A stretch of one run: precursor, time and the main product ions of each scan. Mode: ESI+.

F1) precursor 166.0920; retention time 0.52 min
84.9442 : 3;
84.9592 : 11;
102.9674 : 7;
120.0805 : 100;
121.0814 : 16;
125.9798 : 6;
126.0427 : 4;
131.0447 : 4;
137.0977 : 5;
138.9862 : 4;
149.0561 : 5;
152.0555 : 8;
162.0072 : 4

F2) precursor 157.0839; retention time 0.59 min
93.0098 : 8;
94.0432 : 7;
106.9925 : 6;
116.9738 : 5;
125.0052 : 16;
128.9487 : 8;
133.0359 : 8;
137.0311 : 9;
152.0420 : 7;
157.0845 : 100

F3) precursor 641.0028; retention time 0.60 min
278.8524 : 78;
306.9053 : 75;
334.0797 : 78;
355.9833 : 100;
362.4224 : 78;
400.9433 : 75;
406.0437 : 69;
407.9879 : 66;
419.9178 : 97;
430.9737 : 72;
559.4760 : 72;
602.0322 : 97;
610.7402 : 69;
637.1746 : 75

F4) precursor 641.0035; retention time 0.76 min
251.0296 : 37;
277.1216 : 41;
330.0641 : 51;
408.0243 : 45;
410.8949 : 38;
450.4194 : 32;
483.0100 : 32;
523.0676 : 30;
550.4895 : 30;
562.0038 : 52;
574.8810 : 36;
582.0027 : 41;
602.0228 : 66;
641.0029 : 100

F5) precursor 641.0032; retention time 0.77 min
228.9717 : 56;
293.1236 : 53;
306.8509 : 58;
312.0111 : 47;
326.1243 : 51;
330.9428 : 63;
332.9663 : 60;
386.8898 : 67;
392.9484 : 51;
505.4408 : 74;
550.9474 : 63;
568.8510 : 51;
602.0149 : 93;
640.9968 : 100

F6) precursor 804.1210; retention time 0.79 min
180.0888 : 7;
181.0829 : 16;
183.0991 : 100;
184.1005 : 6;
185.0443 : 6;
185.0935 : 5;
185.1153 : 5;
433.9297 : 4;
438.5088 : 5;
491.0569 : 5;
506.9939 : 5;
554.9404 : 4;
644.0114 : 37;
801.9255 : 5

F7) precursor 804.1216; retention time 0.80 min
140.9710 : 3;
181.0848 : 24;
183.0998 : 100;
184.1057 : 7;
203.9656 : 4;
295.9983 : 3;
394.9277 : 3;
448.0096 : 4;
448.2669 : 4;
545.4031 : 3;
553.5782 : 4;
590.4786 : 3;
609.0134 : 3;
644.0095 : 12

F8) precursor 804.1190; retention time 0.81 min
178.0118 : 5;
181.0845 : 12;
183.1006 : 100;
184.1037 : 17;
185.0439 : 4;
265.9165 : 4;
292.9179 : 6;
473.0885 : 4;
587.9097 : 6;
622.0365 : 6;
644.0035 : 14;
645.0093 : 4;
658.3226 : 5;
669.5264 : 4

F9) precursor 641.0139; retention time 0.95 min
256.0816 : 76;
290.9309 : 91;
302.0891 : 65;
318.0643 : 100;
327.0831 : 65;
328.0977 : 85;
350.9916 : 71;
382.0665 : 74;
415.0895 : 76;
503.0906 : 76;
582.0341 : 74;
602.0131 : 82;
602.0964 : 76;
603.0167 : 71

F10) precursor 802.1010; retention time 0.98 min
181.0855 : 81;
182.0826 : 8;
183.0725 : 9;
183.1009 : 100;
321.9214 : 8;
336.9479 : 7;
493.2961 : 7;
544.9839 : 7;
545.9864 : 9;
644.0151 : 22;
658.9421 : 14;
672.8553 : 8;
706.5044 : 7;
739.9895 : 8

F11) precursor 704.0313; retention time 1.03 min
83.0207 : 8;
383.4725 : 11;
394.9297 : 13;
400.9173 : 8;
439.0570 : 8;
484.9540 : 8;
556.9517 : 10;
583.0229 : 10;
585.1518 : 8;
602.0338 : 12;
622.0468 : 11;
623.0255 : 16;
644.0111 : 100;
645.0060 : 16

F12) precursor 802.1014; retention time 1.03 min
181.0850 : 100;
182.0870 : 21;
183.1018 : 61;
185.0419 : 15;
283.0438 : 12;
352.9902 : 10;
447.4340 : 10;
466.7905 : 10;
467.4487 : 10;
478.9515 : 10;
490.8730 : 11;
556.4532 : 11;
622.0358 : 14;
644.0081 : 37

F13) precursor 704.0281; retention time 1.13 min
218.0103 : 7;
290.9202 : 7;
312.1952 : 12;
340.9822 : 6;
357.0321 : 12;
400.4919 : 10;
448.0011 : 8;
506.7727 : 7;
510.6111 : 10;
549.4492 : 8;
607.4415 : 9;
625.4962 : 8;
644.0112 : 100;
645.0306 : 16

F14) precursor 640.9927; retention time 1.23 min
225.9696 : 30;
268.9507 : 24;
297.8470 : 28;
345.9224 : 27;
351.0131 : 34;
398.9546 : 35;
473.0641 : 30;
489.9875 : 27;
497.5724 : 28;
503.0083 : 27;
565.9618 : 32;
602.0158 : 44;
637.9854 : 30;
641.0011 : 100

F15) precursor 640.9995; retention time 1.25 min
178.0654 : 58;
318.9911 : 61;
364.7270 : 63;
385.4065 : 61;
449.9276 : 100;
518.4638 : 82;
540.0076 : 61;
552.4730 : 63;
582.2972 : 68;
586.9215 : 74;
596.4935 : 74;
602.0324 : 63;
627.4742 : 63;
639.1368 : 71

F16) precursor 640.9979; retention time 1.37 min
168.9116 : 40;
227.9937 : 31;
232.9520 : 38;
239.9916 : 35;
249.0090 : 72;
266.9222 : 39;
355.0387 : 47;
537.9738 : 36;
563.0426 : 40;
602.0290 : 56;
602.0746 : 38;
622.2931 : 51;
623.0577 : 32;
641.0001 : 100

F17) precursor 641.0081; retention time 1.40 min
246.9401 : 43;
276.8986 : 47;
332.0740 : 53;
373.9565 : 39;
415.9732 : 41;
469.0128 : 49;
476.9740 : 63;
523.9035 : 47;
537.9983 : 41;
546.4312 : 63;
559.9172 : 43;
602.0266 : 100;
616.8277 : 63;
622.0326 : 55

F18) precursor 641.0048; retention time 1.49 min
204.9784 : 13;
231.0400 : 16;
272.9466 : 10;
319.9700 : 12;
351.9613 : 10;
355.0413 : 10;
392.9596 : 11;
522.9911 : 10;
540.6855 : 13;
544.0461 : 11;
584.4131 : 13;
602.0178 : 11;
622.0237 : 16;
641.0032 : 100

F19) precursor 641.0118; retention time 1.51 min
327.3658 : 73;
330.0104 : 64;
342.2113 : 56;
372.0004 : 71;
413.4970 : 53;
413.9676 : 73;
421.9416 : 53;
438.2308 : 67;
454.9576 : 51;
471.0658 : 51;
499.9854 : 58;
602.0192 : 100;
603.0409 : 53;
619.9763 : 53

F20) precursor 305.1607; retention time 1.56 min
137.0587 : 11;
138.0577 : 8;
139.0089 : 6;
139.1077 : 12;
165.9454 : 7;
199.9955 : 7;
254.0944 : 7;
256.9788 : 6;
305.1595 : 100

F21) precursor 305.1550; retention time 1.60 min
154.9989 : 5;
189.1237 : 7;
191.0733 : 7;
195.1014 : 4;
211.1006 : 4;
218.0127 : 8;
240.0249 : 5;
246.9987 : 3;
287.9274 : 4;
303.1048 : 4;
305.1558 : 100

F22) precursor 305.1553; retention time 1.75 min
99.0421 : 6;
137.0627 : 24;
138.0667 : 4;
139.0710 : 5;
153.0485 : 4;
156.0341 : 6;
171.0107 : 5;
209.0598 : 4;
210.0506 : 5;
217.0378 : 6;
278.0252 : 4;
280.8411 : 4;
280.9239 : 4;
305.1590 : 100

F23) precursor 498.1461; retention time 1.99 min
115.0442 : 19;
133.0446 : 26;
154.0588 : 17;
185.0811 : 100;
188.1161 : 15;
197.0917 : 15;
201.0059 : 14;
259.0610 : 15;
281.1050 : 17;
281.9303 : 19;
289.0962 : 16;
307.1338 : 14;
434.0196 : 19;
489.2790 : 14

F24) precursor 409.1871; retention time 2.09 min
154.0857 : 8;
156.0062 : 8;
239.1277 : 11;
271.0277 : 15;
274.0843 : 9;
299.1461 : 12;
330.9722 : 8;
334.9850 : 8;
337.6600 : 9;
339.9996 : 12;
371.6787 : 9;
389.0101 : 9;
391.1922 : 13;
409.1844 : 100

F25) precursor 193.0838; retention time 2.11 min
112.0274 : 8;
125.0034 : 8;
135.0427 : 6;
149.0914 : 5;
151.0432 : 9;
152.0628 : 6;
170.9645 : 4;
174.0563 : 8;
193.0828 : 100

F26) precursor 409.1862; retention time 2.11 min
104.0262 : 4;
190.0406 : 10;
203.0710 : 6;
227.0648 : 7;
276.9925 : 5;
279.0142 : 5;
331.2147 : 4;
338.9168 : 6;
342.1913 : 6;
363.3192 : 5;
386.0410 : 6;
391.0737 : 6;
407.1184 : 6;
409.1831 : 100

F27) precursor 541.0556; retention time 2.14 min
156.0105 : 76;
163.0766 : 8;
174.1297 : 8;
220.1243 : 8;
246.0607 : 10;
267.1226 : 20;
269.1396 : 8;
271.0332 : 100;
272.0414 : 11;
295.1120 : 15;
364.0102 : 11;
395.1386 : 11;
428.0709 : 14;
498.0623 : 10

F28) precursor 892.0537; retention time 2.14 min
108.0482 : 4;
156.0104 : 24;
270.9772 : 5;
271.0326 : 53;
272.0387 : 5;
273.0218 : 5;
477.9833 : 5;
540.0019 : 10;
587.5370 : 4;
622.0300 : 100;
623.0350 : 15;
624.0297 : 5;
722.2929 : 4;
726.8137 : 4

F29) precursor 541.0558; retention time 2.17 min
92.0471 : 3;
108.0437 : 9;
156.0099 : 23;
233.0549 : 3;
269.0814 : 3;
269.1372 : 5;
271.0322 : 100;
272.0370 : 11;
273.0290 : 5;
279.0782 : 3;
337.6768 : 3;
371.9534 : 3;
436.0051 : 4;
484.1458 : 3

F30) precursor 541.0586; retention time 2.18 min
147.1156 : 4;
156.0101 : 26;
157.0118 : 5;
181.0900 : 4;
207.9712 : 4;
271.0338 : 100;
272.0368 : 18;
273.0268 : 15;
369.0855 : 5;
406.6939 : 4;
495.0288 : 4;
521.0317 : 4;
537.8883 : 4;
539.1723 : 9
